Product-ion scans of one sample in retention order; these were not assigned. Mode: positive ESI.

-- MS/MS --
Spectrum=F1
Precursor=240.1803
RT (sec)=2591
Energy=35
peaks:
196.0879=6.1
195.0525=100.0
177.1381=2.6
133.0787=13.5
89.0145=5.6

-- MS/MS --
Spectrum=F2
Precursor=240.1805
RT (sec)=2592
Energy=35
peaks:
196.0921=5.0
195.0389=100.0
177.0939=2.4
151.1668=1.2
133.0736=12.6
89.0922=5.4

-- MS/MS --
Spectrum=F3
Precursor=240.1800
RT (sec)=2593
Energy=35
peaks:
196.1436=6.6
195.0767=100.0
177.0720=2.6
133.0468=13.3
88.9798=5.2

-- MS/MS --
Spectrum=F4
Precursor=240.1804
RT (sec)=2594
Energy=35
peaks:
196.2006=4.1
195.1238=100.0
177.0980=2.6
151.0590=1.0
89.0574=4.8

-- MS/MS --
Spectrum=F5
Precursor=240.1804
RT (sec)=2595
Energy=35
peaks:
196.1877=6.5
195.0931=100.0
177.1382=4.1
151.0891=1.4
133.0343=13.2
88.9828=6.3

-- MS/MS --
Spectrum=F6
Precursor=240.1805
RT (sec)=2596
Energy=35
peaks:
196.1100=7.2
195.0700=100.0
177.0486=2.3
133.0875=11.2
89.0362=4.4

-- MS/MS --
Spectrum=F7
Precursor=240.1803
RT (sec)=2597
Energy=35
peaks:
196.1867=6.9
195.1117=100.0
177.1033=2.4
151.0706=1.3
133.0290=12.6
89.1066=5.3

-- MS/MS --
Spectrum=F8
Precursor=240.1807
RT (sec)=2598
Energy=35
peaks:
196.1154=6.3
195.0469=100.0
177.0598=2.1
133.0711=11.8
89.0307=4.6

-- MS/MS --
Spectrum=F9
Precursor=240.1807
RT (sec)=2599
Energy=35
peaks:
196.1261=7.9
195.1336=100.0
177.1529=2.9
151.1435=1.3
133.1138=10.1
89.1008=3.8

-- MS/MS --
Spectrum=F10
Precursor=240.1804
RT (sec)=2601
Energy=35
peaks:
221.0514=1.1
196.1952=4.5
195.1017=100.0
177.0937=3.1
151.0408=1.3
133.0623=12.2
89.0482=5.1

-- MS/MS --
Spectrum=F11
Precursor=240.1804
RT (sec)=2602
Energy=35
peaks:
196.1046=5.3
195.0484=100.0
177.0464=3.1
133.1446=13.2
89.1137=5.6

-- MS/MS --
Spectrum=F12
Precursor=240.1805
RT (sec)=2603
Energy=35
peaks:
196.2236=7.5
195.0551=100.0
177.0835=2.3
151.1889=1.6
132.9943=11.2
89.0996=4.5

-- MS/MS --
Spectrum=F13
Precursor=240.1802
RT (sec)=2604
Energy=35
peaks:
196.1909=6.9
195.0874=100.0
177.0038=2.5
134.0826=1.2
133.0919=10.9
89.0732=4.5

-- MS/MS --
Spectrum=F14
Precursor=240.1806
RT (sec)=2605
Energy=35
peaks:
196.1949=6.1
195.0715=100.0
177.1328=2.4
133.1100=10.9
88.9629=4.8

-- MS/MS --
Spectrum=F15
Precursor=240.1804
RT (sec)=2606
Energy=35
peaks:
196.1137=5.8
195.0979=100.0
177.1143=2.7
151.1231=1.0
133.0513=14.4
89.0176=6.0

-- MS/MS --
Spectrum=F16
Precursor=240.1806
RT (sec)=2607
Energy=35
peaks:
196.1785=5.7
195.1128=100.0
177.0496=2.7
151.1220=1.1
133.0071=12.7
89.0324=4.8

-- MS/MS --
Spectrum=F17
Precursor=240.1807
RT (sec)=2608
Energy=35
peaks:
196.1843=6.7
195.0524=100.0
177.1316=2.8
151.1017=1.3
133.0597=13.9
89.0936=5.6

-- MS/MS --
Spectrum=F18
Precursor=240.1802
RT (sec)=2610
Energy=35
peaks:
196.0954=5.8
195.1044=100.0
177.0014=3.4
151.1687=1.2
134.1431=1.2
133.0220=13.2
89.0579=5.1

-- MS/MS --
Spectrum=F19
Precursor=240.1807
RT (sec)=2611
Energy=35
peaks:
196.1998=5.7
195.0657=100.0
177.0878=3.4
151.0899=1.3
133.0951=14.0
89.0359=6.0

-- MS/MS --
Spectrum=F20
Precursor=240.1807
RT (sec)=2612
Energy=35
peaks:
196.1241=7.0
195.0548=100.0
177.0042=2.1
134.1070=1.1
133.0254=11.5
89.0261=4.7

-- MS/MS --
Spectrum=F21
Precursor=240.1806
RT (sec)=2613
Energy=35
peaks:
196.1860=7.0
195.0889=100.0
177.0402=3.2
151.1664=1.0
133.0721=12.5
89.0802=5.2

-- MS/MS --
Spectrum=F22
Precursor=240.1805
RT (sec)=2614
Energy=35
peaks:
196.1382=7.3
195.1012=100.0
177.0188=3.2
151.1845=1.2
133.0419=11.4
89.0115=5.9

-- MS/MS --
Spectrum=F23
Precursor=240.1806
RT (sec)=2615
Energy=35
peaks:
196.2090=6.9
195.1166=100.0
177.0053=3.6
151.1236=1.2
134.0782=1.0
132.9842=12.3
89.1154=5.6

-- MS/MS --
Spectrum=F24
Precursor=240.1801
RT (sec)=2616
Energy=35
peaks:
196.1060=6.6
195.0860=100.0
176.9887=2.3
151.1721=1.1
133.0453=14.1
89.0134=5.1

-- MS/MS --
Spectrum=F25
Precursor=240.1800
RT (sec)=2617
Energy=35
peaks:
221.1338=1.1
196.1501=7.0
195.0981=100.0
177.0146=2.8
151.0902=1.6
133.1127=12.4
88.9837=5.1

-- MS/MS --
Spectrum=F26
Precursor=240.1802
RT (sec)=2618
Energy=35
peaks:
196.1303=8.2
195.1255=100.0
177.1263=2.4
133.0421=13.4
88.9407=7.0

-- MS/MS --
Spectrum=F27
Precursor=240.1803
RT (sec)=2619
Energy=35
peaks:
196.2128=7.3
195.1256=100.0
177.0990=3.0
151.1495=1.3
133.0211=12.0
89.0054=5.0

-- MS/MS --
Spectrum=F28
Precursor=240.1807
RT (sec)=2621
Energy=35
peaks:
196.0823=6.0
195.0625=100.0
177.0364=3.1
151.0373=1.1
133.0459=12.8
89.0402=5.0

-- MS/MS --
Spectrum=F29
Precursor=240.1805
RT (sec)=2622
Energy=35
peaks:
196.1866=6.0
195.1428=100.0
177.0491=3.3
151.1913=1.0
133.0250=13.9
89.0906=5.9

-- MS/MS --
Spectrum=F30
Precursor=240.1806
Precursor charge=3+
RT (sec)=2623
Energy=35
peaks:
196.1016=7.1
195.0505=100.0
177.0479=2.5
151.1183=1.3
133.1434=12.7
88.9444=6.0

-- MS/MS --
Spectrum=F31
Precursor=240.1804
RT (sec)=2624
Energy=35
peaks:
196.1792=7.5
195.1056=100.0
177.0806=2.3
151.0791=1.2
132.9938=11.6
89.1119=4.6

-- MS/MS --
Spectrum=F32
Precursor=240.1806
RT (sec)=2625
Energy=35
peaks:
196.1771=4.7
195.0771=100.0
177.1081=3.0
151.1057=1.2
133.0729=13.0

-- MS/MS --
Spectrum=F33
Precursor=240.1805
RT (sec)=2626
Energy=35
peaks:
196.1625=7.7
195.1084=100.0
177.0875=2.2
133.0544=11.8
89.1043=4.5

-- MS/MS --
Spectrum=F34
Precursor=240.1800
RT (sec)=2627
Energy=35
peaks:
196.1987=6.8
195.0733=100.0
177.1796=2.5
151.1617=1.1
133.0447=14.9
89.0463=5.8

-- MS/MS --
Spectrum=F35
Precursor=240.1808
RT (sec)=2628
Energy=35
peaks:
196.1228=6.7
195.1099=100.0
177.0145=2.2
151.0616=1.5
133.0286=13.0

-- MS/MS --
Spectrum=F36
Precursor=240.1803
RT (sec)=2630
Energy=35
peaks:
196.2061=7.8
195.0466=100.0
177.1365=2.8
151.1832=1.1
133.0404=13.6
88.9683=6.7

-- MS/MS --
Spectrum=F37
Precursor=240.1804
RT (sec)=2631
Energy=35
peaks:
196.1969=6.3
195.0621=100.0
177.1573=1.6
133.0371=12.7
89.0741=5.4

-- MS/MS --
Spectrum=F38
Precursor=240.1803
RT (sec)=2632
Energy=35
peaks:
196.1415=8.0
195.1105=100.0
177.1086=2.1
151.1455=1.0
133.0096=12.7
89.0528=4.7

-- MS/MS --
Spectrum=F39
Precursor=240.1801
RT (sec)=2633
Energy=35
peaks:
196.1755=6.7
195.0715=100.0
177.0462=2.3
151.0814=1.2
133.0619=13.4
89.1150=5.1

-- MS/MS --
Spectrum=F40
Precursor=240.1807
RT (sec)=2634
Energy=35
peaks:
196.1088=5.5
195.0341=100.0
177.0918=2.8
151.1492=1.1
133.0718=13.5
89.0610=5.3

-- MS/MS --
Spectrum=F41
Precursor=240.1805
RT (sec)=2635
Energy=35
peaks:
196.1808=7.5
195.0920=100.0
177.1042=2.7
133.0371=11.4
89.0302=4.8

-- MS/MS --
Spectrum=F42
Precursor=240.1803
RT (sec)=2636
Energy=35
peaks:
196.1297=6.8
195.1131=100.0
177.0047=3.1
151.1566=1.3
133.0666=14.6
89.0947=5.0

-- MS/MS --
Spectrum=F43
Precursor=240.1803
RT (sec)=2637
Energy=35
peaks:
196.2291=4.2
195.1405=100.0
177.0849=3.0
133.0399=12.2
89.0310=5.5

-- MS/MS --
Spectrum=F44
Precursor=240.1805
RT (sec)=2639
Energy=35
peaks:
196.2297=7.1
195.1106=100.0
177.0078=2.8
151.1893=1.2
133.0403=14.2
89.0460=5.9

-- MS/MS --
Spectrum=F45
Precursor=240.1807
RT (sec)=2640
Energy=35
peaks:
223.1016=1.3
196.0911=7.0
195.0517=100.0
177.0119=2.2
133.1550=11.0
89.0537=4.5

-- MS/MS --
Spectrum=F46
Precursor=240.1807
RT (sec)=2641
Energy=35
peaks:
196.1402=7.4
195.1010=100.0
177.0665=2.6
134.1097=1.2
133.0551=13.4
89.0846=4.8

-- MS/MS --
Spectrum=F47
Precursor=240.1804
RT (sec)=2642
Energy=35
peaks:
196.1482=6.1
195.1549=100.0
177.0896=3.4
151.1433=1.1
133.0305=12.7
88.9827=5.7

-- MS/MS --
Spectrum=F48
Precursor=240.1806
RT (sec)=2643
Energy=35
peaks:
196.1693=7.2
195.0896=100.0
177.0570=2.5
151.1236=1.3
134.1388=1.1
133.0619=13.1
89.0847=4.5

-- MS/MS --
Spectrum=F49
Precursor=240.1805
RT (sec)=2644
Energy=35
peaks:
196.1493=7.3
195.0993=100.0
177.0126=2.9
133.0661=13.1
89.0345=5.2

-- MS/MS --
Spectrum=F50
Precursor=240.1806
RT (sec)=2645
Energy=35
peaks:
195.1590=100.0
177.1336=2.3
151.1819=1.1
133.0663=13.2
89.0455=5.6

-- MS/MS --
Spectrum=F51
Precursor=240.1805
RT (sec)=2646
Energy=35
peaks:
196.1737=6.5
195.0813=100.0
177.0194=3.4
151.0396=1.2
134.1155=1.2
133.1310=12.3
89.0799=5.5

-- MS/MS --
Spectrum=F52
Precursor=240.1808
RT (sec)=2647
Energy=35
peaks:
221.2296=1.0
195.9963=7.8
195.0339=100.0
177.1141=2.4
151.0196=1.2
133.0386=11.3
89.0325=5.9

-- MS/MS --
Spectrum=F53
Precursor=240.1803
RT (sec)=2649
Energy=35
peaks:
196.0844=3.9
195.1080=100.0
177.0056=2.5
151.1454=1.2
133.0808=11.7

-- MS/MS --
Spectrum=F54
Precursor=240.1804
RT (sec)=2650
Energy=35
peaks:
196.1283=8.2
195.0485=100.0
176.9584=1.9
151.1060=1.3
133.1766=10.1
89.0346=4.9

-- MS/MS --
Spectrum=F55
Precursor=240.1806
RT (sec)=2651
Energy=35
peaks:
196.1728=6.2
195.0423=100.0
177.0910=2.7
151.0945=1.2
133.0624=11.7
89.0522=5.2

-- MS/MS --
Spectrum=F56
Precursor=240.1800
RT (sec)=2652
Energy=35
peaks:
196.1341=4.2
195.0993=100.0
177.1217=2.8
151.1772=1.1
133.0262=13.0
89.0721=5.4

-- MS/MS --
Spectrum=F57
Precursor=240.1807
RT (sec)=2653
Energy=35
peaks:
196.0996=7.4
195.0522=100.0
177.0709=1.9
151.0731=1.0
133.0918=10.9
89.0573=5.0

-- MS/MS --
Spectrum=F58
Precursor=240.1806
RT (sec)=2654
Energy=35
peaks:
196.1627=6.4
195.1160=100.0
177.1127=3.2
151.1137=1.3
133.0108=13.0
89.0871=4.9

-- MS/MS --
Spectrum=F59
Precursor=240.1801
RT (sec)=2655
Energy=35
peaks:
221.1560=1.2
196.2449=6.9
195.1404=100.0
177.0236=3.1
151.1018=1.2
133.0232=13.9
88.9790=5.9

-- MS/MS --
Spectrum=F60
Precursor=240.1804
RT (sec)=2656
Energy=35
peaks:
196.0809=7.9
195.1066=100.0
177.1424=2.3
134.1491=1.0
133.1253=13.8
88.9854=5.6

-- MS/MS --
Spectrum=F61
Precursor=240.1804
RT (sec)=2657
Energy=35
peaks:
196.1857=6.3
195.1181=100.0
176.9377=2.9
134.0388=1.3
133.1198=12.2
89.0269=5.4

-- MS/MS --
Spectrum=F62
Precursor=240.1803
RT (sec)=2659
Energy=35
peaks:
196.0876=5.1
195.0584=100.0
177.1512=3.1
133.0562=13.6
89.0403=5.7

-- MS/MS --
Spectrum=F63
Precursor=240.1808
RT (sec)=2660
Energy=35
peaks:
221.0630=1.2
196.2148=5.3
195.0861=100.0
177.1123=2.6
151.0769=1.2
134.0789=1.1
133.1198=12.9
89.0464=6.1

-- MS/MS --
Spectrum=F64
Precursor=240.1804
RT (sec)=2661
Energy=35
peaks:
196.1271=6.5
195.1209=100.0
177.0417=2.6
151.1448=1.2
133.0221=11.3
88.9755=4.4

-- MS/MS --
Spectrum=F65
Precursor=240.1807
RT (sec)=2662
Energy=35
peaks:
196.1388=5.7
195.1308=100.0
176.9978=2.6
151.1143=1.1
133.0863=11.1
89.1104=4.8

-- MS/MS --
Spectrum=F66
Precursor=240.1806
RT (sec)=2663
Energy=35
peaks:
221.1784=1.1
196.1911=7.9
195.0984=100.0
177.0239=2.3
151.1803=1.5
133.0164=11.7
89.0469=5.2

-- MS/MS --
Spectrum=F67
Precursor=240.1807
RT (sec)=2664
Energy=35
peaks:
196.2420=7.1
195.1439=100.0
177.0915=2.8
151.0398=1.5
133.0520=13.6

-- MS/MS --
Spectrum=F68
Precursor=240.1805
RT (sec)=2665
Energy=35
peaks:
196.1048=7.1
195.0882=100.0
177.1771=2.4
151.1715=1.1
133.0727=13.0
89.0815=4.7

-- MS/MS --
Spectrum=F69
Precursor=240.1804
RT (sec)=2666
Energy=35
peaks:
196.1833=7.1
195.0811=100.0
177.1421=2.6
151.1609=1.3
133.0655=15.1
89.0634=5.6

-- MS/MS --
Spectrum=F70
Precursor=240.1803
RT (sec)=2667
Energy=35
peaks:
196.1061=7.1
195.1268=100.0
177.0594=2.1
151.1358=1.3
133.0841=11.8
89.0256=4.5

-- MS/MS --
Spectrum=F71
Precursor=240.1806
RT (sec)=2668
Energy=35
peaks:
196.0820=7.1
195.0921=100.0
177.0676=2.6
133.1786=11.1
88.9901=5.5

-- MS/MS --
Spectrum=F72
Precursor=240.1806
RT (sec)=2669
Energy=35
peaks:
196.1890=8.1
195.0798=100.0
177.1014=2.9
151.0791=1.1
133.1055=11.3
89.0222=5.0

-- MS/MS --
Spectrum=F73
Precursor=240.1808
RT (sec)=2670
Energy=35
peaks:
196.1440=7.0
195.1235=100.0
176.9897=3.2
133.0978=13.1
89.0830=4.7

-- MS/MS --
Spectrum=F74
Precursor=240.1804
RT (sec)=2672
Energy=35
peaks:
196.1414=7.0
195.1379=100.0
177.0735=2.6
151.1247=1.1
133.1544=13.2
89.1184=5.4

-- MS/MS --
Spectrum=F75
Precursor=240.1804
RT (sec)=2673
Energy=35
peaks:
196.1977=7.4
195.1102=100.0
177.0831=2.9
151.0901=1.3
133.0661=10.7
89.0613=4.8

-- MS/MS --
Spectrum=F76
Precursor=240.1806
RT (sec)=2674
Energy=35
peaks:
196.1137=6.8
195.1395=100.0
177.0655=3.1
151.1295=1.1
133.0764=12.3
89.0965=5.3

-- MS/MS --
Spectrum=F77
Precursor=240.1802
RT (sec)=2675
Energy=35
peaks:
196.1159=8.5
195.1353=100.0
177.0876=2.0
151.1549=1.1
134.1097=1.1
133.0527=12.0
89.0926=4.3

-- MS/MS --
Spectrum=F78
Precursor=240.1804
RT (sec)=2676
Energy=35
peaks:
196.1796=5.9
195.1343=100.0
177.0235=2.9
133.0459=12.5
88.9884=5.3

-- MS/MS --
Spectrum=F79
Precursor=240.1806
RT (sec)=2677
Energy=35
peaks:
196.1879=7.9
195.1081=100.0
177.0099=4.0
151.1528=1.3
134.0536=1.3
133.0104=14.0
88.9789=5.3

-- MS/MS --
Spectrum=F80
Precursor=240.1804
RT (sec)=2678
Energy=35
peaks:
196.1033=7.7
195.0799=100.0
177.0886=2.9
133.0949=12.3
88.9820=5.5

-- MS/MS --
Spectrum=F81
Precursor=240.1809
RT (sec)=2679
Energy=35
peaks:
196.1327=7.2
195.0578=100.0
176.9832=2.2
151.1353=1.2
133.0548=11.2
89.1103=4.7

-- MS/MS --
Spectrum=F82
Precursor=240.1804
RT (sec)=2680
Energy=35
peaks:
196.2051=6.5
195.0540=100.0
177.0872=3.2
151.0869=1.2
134.1386=1.1
133.1553=12.5
89.0462=5.8

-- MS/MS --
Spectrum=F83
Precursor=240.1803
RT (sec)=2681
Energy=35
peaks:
196.1821=6.1
195.0826=100.0
177.1320=2.3
151.1015=1.4
133.0760=12.8
89.0940=5.3

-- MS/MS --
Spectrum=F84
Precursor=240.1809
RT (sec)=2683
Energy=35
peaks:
196.1672=7.2
195.0964=100.0
177.0023=2.4
133.0449=12.9
89.0841=5.4

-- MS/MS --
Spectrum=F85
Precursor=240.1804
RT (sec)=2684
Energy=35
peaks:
196.1205=6.1
195.0805=100.0
177.1197=2.9
151.1866=1.3
133.0509=14.0
88.9961=5.5

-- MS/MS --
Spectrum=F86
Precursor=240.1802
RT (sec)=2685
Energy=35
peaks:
196.1783=5.8
195.0409=100.0
177.0731=3.0
151.1482=1.2
133.0781=12.2
89.1016=5.9

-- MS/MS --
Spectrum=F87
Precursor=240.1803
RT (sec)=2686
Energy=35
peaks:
196.0916=7.0
195.0303=100.0
177.0882=2.5
134.0782=1.1
133.0563=13.0

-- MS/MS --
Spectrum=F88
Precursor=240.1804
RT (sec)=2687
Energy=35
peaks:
222.9435=1.0
196.2084=8.2
195.0885=100.0
177.1360=3.0
133.0390=11.6
88.9914=4.7

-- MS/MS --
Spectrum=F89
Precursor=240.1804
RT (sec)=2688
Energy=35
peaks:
196.0824=4.7
195.0664=100.0
177.0600=2.5
151.1441=1.0
133.1155=12.5
89.0857=5.2

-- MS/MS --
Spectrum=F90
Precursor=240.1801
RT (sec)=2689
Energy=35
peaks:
196.1146=7.5
195.1210=100.0
177.1484=3.4
151.1579=1.5
134.1351=1.1
133.0387=11.2
88.9997=5.5

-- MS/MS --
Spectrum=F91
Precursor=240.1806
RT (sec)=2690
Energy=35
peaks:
196.1506=6.6
195.1191=100.0
177.0063=2.5
133.1127=11.8
89.1218=5.0

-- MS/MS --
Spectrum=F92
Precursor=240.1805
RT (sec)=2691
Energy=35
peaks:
196.0900=6.2
195.0990=100.0
177.0732=3.1
134.1205=1.1
133.1517=12.7
89.0650=4.9

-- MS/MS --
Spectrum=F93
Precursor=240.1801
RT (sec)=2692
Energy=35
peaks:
196.0974=6.1
195.1118=100.0
177.0083=2.5
151.0755=1.2
133.0539=11.3
89.0281=5.2

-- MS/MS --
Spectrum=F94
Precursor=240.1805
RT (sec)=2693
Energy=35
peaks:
196.1403=7.5
195.0672=100.0
177.1293=2.8
133.0400=13.3
89.0412=4.4

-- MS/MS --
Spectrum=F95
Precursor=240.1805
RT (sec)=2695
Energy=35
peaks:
196.0641=6.9
195.0599=100.0
176.9647=2.3
133.1106=12.0
89.0950=5.0

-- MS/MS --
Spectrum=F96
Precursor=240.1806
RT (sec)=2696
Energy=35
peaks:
196.1004=8.0
195.0751=100.0
177.1863=2.7
133.1250=12.2
89.0796=4.7

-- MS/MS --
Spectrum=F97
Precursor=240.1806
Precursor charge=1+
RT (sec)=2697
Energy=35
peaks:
196.1064=8.5
195.1313=100.0
177.0141=2.6
151.0534=1.3
133.1043=12.2
89.0899=5.4

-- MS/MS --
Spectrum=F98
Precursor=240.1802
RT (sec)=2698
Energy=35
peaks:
196.1840=6.6
195.0342=100.0
177.1267=2.2
134.0878=1.1
133.0051=12.8
89.0264=4.5

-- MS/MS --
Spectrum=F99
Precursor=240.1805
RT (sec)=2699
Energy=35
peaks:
196.2205=8.1
195.0748=100.0
177.1579=2.1
133.1472=12.8
89.0654=4.5

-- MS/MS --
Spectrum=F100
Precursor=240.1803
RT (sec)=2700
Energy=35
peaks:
196.1134=6.2
195.0744=100.0
177.0543=2.3
151.1082=1.1
134.1775=1.1
133.1444=12.1
89.0728=6.0

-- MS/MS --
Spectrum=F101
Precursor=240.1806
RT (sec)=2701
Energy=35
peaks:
196.1147=6.9
195.1136=100.0
177.1260=2.7
151.1250=1.3
133.0221=13.8
88.9917=5.3

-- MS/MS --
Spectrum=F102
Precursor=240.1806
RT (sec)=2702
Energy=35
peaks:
196.1338=8.4
195.0617=100.0
177.1153=2.8
133.0419=10.4
89.0066=4.7

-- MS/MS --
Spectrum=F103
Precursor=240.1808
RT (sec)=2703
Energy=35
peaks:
196.1078=6.2
195.0987=100.0
177.0248=2.6
151.1849=1.1
134.0895=1.3
133.0264=12.7
88.9397=5.8

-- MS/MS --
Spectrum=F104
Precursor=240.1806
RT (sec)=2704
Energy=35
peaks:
196.1939=7.0
195.0919=100.0
177.0587=2.3
151.1153=1.6
133.0337=11.8
89.0565=5.1

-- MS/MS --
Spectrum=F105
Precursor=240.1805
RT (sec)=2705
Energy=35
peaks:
196.1471=6.0
195.0936=100.0
177.0493=2.8
151.1824=1.1
133.0472=12.8
88.9947=5.0

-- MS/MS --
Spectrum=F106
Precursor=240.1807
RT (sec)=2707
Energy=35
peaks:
196.1981=6.8
195.1065=100.0
177.1043=3.0
151.1517=1.1
132.9808=13.2
89.0776=5.6

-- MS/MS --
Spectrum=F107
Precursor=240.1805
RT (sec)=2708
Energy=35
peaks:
196.1573=7.7
195.1017=100.0
177.0634=2.7
151.1740=1.5
134.0850=1.1
133.0771=12.2

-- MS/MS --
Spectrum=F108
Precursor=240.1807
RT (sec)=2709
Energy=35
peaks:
196.1115=6.7
195.0688=100.0
177.0867=2.6
151.1427=1.2
133.0561=13.9
89.0557=5.2

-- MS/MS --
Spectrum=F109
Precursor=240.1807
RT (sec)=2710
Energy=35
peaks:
221.2079=1.1
196.1188=7.3
195.1404=100.0
177.1451=3.5
151.1008=1.8
133.0522=12.9
89.0978=4.7

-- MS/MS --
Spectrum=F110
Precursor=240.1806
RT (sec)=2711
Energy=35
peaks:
196.1931=6.7
195.0702=100.0
177.0257=2.3
133.0222=10.8
89.0328=5.6

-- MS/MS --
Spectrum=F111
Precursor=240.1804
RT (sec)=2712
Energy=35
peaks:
196.1290=7.5
195.1231=100.0
176.9999=3.2
133.1436=14.5
89.0707=5.7

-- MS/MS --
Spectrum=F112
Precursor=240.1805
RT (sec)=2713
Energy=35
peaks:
196.1895=7.1
195.0750=100.0
177.1041=2.4
151.0943=1.6
134.1552=1.1
133.0540=14.1
89.0736=5.9

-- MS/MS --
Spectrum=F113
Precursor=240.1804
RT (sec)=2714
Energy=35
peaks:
196.1017=5.9
195.0827=100.0
177.1274=3.0
151.0820=1.0
133.0481=13.1
89.0860=5.6

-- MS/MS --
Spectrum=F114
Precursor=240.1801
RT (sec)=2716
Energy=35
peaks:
196.1810=5.2
195.0859=100.0
177.0425=2.4
151.0725=1.2
133.1638=12.5
89.0871=5.6

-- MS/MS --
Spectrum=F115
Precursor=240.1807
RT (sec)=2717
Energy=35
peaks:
196.1035=8.0
195.0576=100.0
177.1749=2.4
133.1223=10.6
89.0856=4.5

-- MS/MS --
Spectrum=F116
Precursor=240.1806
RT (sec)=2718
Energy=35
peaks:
196.1576=7.3
195.0602=100.0
177.1024=2.2
133.1557=9.6
88.9548=3.8

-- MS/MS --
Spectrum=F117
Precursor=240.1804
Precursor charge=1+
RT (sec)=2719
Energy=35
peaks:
196.1545=5.9
195.1011=100.0
177.0343=3.0
151.1889=1.2
134.0440=1.0
133.0162=14.7
89.0484=5.2

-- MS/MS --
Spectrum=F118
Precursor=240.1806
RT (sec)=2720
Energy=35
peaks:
196.1035=7.7
195.0543=100.0
177.1363=3.0
151.1613=1.1
133.0704=12.0
89.0888=5.8

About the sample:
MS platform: LTQ-FT (Thermo Fisher Scientific)
Run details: blank or medium control
Data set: Lotus japonicus flower metabolite analysis
